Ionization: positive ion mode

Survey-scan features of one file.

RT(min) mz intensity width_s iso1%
13.38 114.964 3.0e0 5 -
13.39 144.987 1.6e1 8 -
13.39 284.912 1.5e1 7 -
13.39 110.519 3.0e0 3 -
13.39 447.255 3.0e1 4 -
13.39 156.993 8.2e0 4 -
13.39 126.961 6.1e0 4 -
13.39 108.966 4.1e0 6 -
13.40 110.020 3.4e1 41 -
13.40 223.990 2.6e1 5 -
13.40 151.979 5.4e0 5 -
13.40 109.522 4.1e0 5 -
13.41 140.994 3.3e1 3 -
13.41 111.389 3.0e0 5 -
13.42 539.197 2.1e1 3 -
13.42 101.074 1.9e1 4 -
13.42 169.984 6.1e0 3 -
13.42 293.862 3.0e0 2 -
13.44 473.266 6.1e0 4 -
13.44 109.022 5.1e0 3 -
13.44 171.154 4.1e0 4 -
13.45 114.016 1.3e1 5 -
13.45 117.956 7.7e0 5 -
13.45 102.130 7.1e0 3 -
13.46 113.017 3.0e1 12 -
13.46 113.967 2.8e1 5 -
13.46 314.906 4.1e0 4 -
13.47 539.189 1.7e1 3 -
13.47 140.952 1.0e1 7 -
13.47 111.945 3.7e0 4 -
13.48 111.119 4.7e0 9 -
13.48 622.650 2.0e0 5 -
13.49 163.993 6.1e0 5 -
13.49 147.948 5.1e0 4 -
13.49 102.034 4.3e0 6 -
13.50 550.547 3.0e0 4 -
13.50 141.960 3.6e1 4 -
13.50 537.181 6.5e0 2 -
13.51 158.963 3.4e1 11 -
13.51 101.967 6.1e0 4 -
13.51 575.745 3.0e0 5 -
13.52 100.013 1.6e1 14 -
13.53 128.955 1.1e1 3 -
13.53 111.798 3.7e0 6 -
13.54 245.880 1.5e1 3 -
13.54 578.194 5.1e0 5 -
13.54 624.676 4.1e0 3 -
13.54 108.024 4.1e0 4 -
13.55 115.968 2.8e1 9 -
13.55 241.890 2.5e1 3 -
13.55 111.922 3.0e0 4 -
13.56 188.984 7.1e0 5 -
13.56 146.990 7.0e0 4 -
13.56 140.467 5.1e0 4 -
13.56 141.003 3.2e1 5 -
13.56 443.333 1.1e1 5 -
13.56 540.197 6.1e0 4 -
13.56 185.995 5.1e0 4 -
13.57 313.903 1.4e1 4 -
13.58 101.509 1.2e1 5 -
13.59 124.965 6.3e0 3 -
13.59 291.913 4.1e0 5 -
13.59 153.133 3.0e0 5 -
13.59 540.544 3.0e0 3 -
13.60 111.741 5.1e0 4 -
13.61 466.258 8.1e0 3 -
13.61 746.575 5.1e0 8 -
13.61 199.178 2.0e0 4 -
13.63 245.882 2.9e1 5 -
13.63 241.889 2.6e1 4 -
13.63 539.185 1.9e1 6 -
13.63 337.281 1.3e1 9 -
13.64 113.965 2.5e1 13 -
13.64 399.298 5.1e0 4 -
13.64 570.449 4.1e0 4 -
13.65 195.994 5.1e0 5 -
13.65 839.557 4.1e0 5 -
13.66 354.940 6.1e0 7 -
13.67 145.959 2.4e1 9 -
13.67 619.474 2.0e0 5 -
13.67 114.015 8.8e0 3 -
13.68 284.916 1.9e1 4 -
13.68 242.892 8.8e0 6 -
13.68 452.421 6.1e0 6 -
13.68 621.140 2.0e0 6 -
13.70 215.891 6.1e0 4 -
13.71 483.278 1.5e1 10 -
13.71 102.125 7.1e0 5 -
13.71 100.963 6.1e0 3 -
13.72 128.953 1.5e1 4 -
13.72 117.959 1.3e1 5 -
13.72 715.220 5.1e0 4 -
13.72 102.509 4.1e0 4 -
13.72 114.975 3.0e0 3 -
13.73 746.584 1.2e1 3 -
13.73 114.025 6.1e0 3 -
13.74 138.976 1.4e1 8 -
13.75 113.968 1.8e1 3 -
13.75 270.092 9.1e0 4 -
13.76 113.016 3.7e1 20 -
